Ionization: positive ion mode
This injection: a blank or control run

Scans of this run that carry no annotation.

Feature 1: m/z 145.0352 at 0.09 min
56.9652 4
62.9294 3
71.0494 4
81.0336 2
84.9598 100
85.0284 2
85.9632 2
97.0077 5
99.0441 17
102.9703 29
118.9674 2
120.9808 15
121.9662 17
122.0193 61
127.0390 4

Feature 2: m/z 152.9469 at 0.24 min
58.0657 23
59.0735 38
70.9419 4
75.9954 2
79.0543 3
83.0491 4
84.0444 3
88.0042 4
88.9905 3
89.0017 3
101.0255 5
102.0219 22
102.9479 3
106.0044 4
107.0008 13
107.9599 100
108.9608 25
109.9587 47
111.0437 3
111.9683 12
120.0324 6
125.0118 2
129.0200 20
129.9790 5
130.0166 50
147.0314 5
148.0268 8

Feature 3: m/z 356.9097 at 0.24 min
80.9479 6
90.9766 100
169.9857 3
220.9348 61
288.9220 22

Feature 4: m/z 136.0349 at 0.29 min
53.9395 3
76.9282 8
84.9599 9
91.0541 6
97.0077 12
99.0033 14
113.0189 41
122.0193 100
126.9557 3
136.0349 33

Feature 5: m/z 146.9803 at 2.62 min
64.9276 15
84.9597 17
86.9559 4
88.9526 17
97.0076 9
102.9702 2
105.9539 6
106.9631 6
120.0237 2
120.9807 4
122.0193 12
123.0229 2
123.9643 100
124.0149 55
142.0251 8
146.9808 4

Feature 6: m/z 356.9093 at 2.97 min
78.0829 3
80.9482 3
84.0694 3
90.9766 100
204.0393 4
220.9345 70
246.7469 4
288.9202 31

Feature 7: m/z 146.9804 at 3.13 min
64.9276 15
83.0494 3
84.9598 15
88.9527 8
97.0073 6
102.9702 3
105.9536 6
122.0191 8
123.0226 5
123.9644 100
124.0149 45
142.0256 8
146.9804 4

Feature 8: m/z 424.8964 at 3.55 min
90.9766 100
137.0654 3
220.9346 68
227.2191 4
288.9207 32
366.3665 4

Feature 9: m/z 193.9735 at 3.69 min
58.0655 29
107.0491 4
135.0439 100

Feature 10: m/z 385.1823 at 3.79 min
59.0496 5
66.9142 5
123.0418 21
137.0574 8
204.9336 22
214.9178 10
222.9438 7
232.9281 100
250.9388 71
255.1210 7
275.8099 5
276.9236 6
287.9594 6
362.8846 7

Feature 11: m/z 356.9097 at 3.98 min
58.0657 2
90.9767 100
220.9348 59
288.9209 18

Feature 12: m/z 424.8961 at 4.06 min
53.0731 2
54.9917 3
90.9766 100
147.0696 3
158.9641 4
220.9350 69
288.9210 32
319.0996 3
341.9052 4

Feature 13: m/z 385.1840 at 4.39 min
59.0497 7
59.0756 5
79.0070 6
87.9319 5
121.0623 10
123.0417 21
125.0209 6
140.0687 7
181.0831 7
204.9328 11
214.9166 7
232.9283 100
250.9391 70
255.1200 27
385.1831 8

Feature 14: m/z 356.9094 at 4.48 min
80.9482 2
90.9766 100
220.9347 57
288.9213 19

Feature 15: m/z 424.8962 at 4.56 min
90.9766 100
158.9637 4
220.9347 68
288.9214 32
324.2881 2
379.3816 2

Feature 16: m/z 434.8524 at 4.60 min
86.9038 4
87.9372 4
90.9766 100
220.9349 64
243.0070 4
259.7932 5
288.9212 25
310.3467 5

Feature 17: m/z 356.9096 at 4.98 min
90.9767 100
158.9641 5
220.9347 55
288.9214 19

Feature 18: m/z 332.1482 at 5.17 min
90.9770 4
105.0337 4
128.9534 14
135.0027 42
149.0598 100
241.9101 3
289.8623 3

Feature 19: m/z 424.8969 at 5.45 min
90.9766 100
158.9644 5
220.9346 62
288.9214 34
343.1945 3

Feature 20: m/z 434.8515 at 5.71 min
54.0377 3
62.0920 3
79.1081 4
90.9766 100
107.9670 6
111.9460 4
220.9347 57
288.9214 24
351.7778 4
414.9544 4

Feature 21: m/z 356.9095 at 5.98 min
80.9482 2
90.9766 100
158.9640 3
220.9346 62
288.9215 22

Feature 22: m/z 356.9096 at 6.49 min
90.9767 100
220.9347 62
288.9217 19

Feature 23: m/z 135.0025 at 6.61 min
51.9403 7
71.0293 100
73.0945 5
80.0346 30
83.0384 35
91.0007 38
99.0059 6
100.0059 38
107.0494 15

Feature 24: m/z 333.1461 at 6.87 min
62.9823 14
90.9769 7
94.1003 6
96.0210 7
97.1057 6
119.0493 26
121.0965 6
128.9537 11
129.9880 49
135.0029 53
139.9368 6
149.0596 100
150.0634 12
166.8004 6
175.1121 25
333.1478 34

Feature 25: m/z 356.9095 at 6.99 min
90.9767 100
158.9645 3
220.9348 61
288.9215 20

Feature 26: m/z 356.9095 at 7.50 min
90.9767 100
220.9350 60
288.9217 25

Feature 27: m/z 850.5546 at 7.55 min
57.0704 2
69.0701 3
81.0701 3
83.0856 3
86.0965 41
95.0855 3
97.1007 2
109.1011 3
146.9818 100
184.0734 14
577.5176 6
599.5021 12
723.4885 6
782.5714 12

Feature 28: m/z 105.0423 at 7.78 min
57.0540 5
58.0656 100
60.9581 30
62.9293 10
64.0161 76
64.9277 11
67.0311 5
69.9340 6
81.0144 10
86.0516 5

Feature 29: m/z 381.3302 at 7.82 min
57.9737 3
62.9823 4
129.0479 15
145.0431 18
184.8894 5
223.2222 4
234.2761 4
238.2352 4
246.2809 4
323.2659 6
363.3188 5
381.3299 100

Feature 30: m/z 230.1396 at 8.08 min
121.9729 9
148.0865 33
165.9626 15
184.8896 33
230.1399 100

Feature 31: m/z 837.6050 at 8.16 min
86.0965 26
124.9999 5
146.9817 13
184.0733 100
185.0767 8

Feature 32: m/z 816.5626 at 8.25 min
60.0811 2
86.0965 15
125.0001 5
146.9816 12
184.0733 100
185.0768 15
186.0777 7

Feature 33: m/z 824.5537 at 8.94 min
54.0532 2
60.9751 3
74.0902 2
86.0966 36
91.9753 2
125.0000 3
146.9820 21
162.9558 13
184.0734 100
220.9298 3
243.8955 3
443.8117 3
463.7784 3
609.8965 3
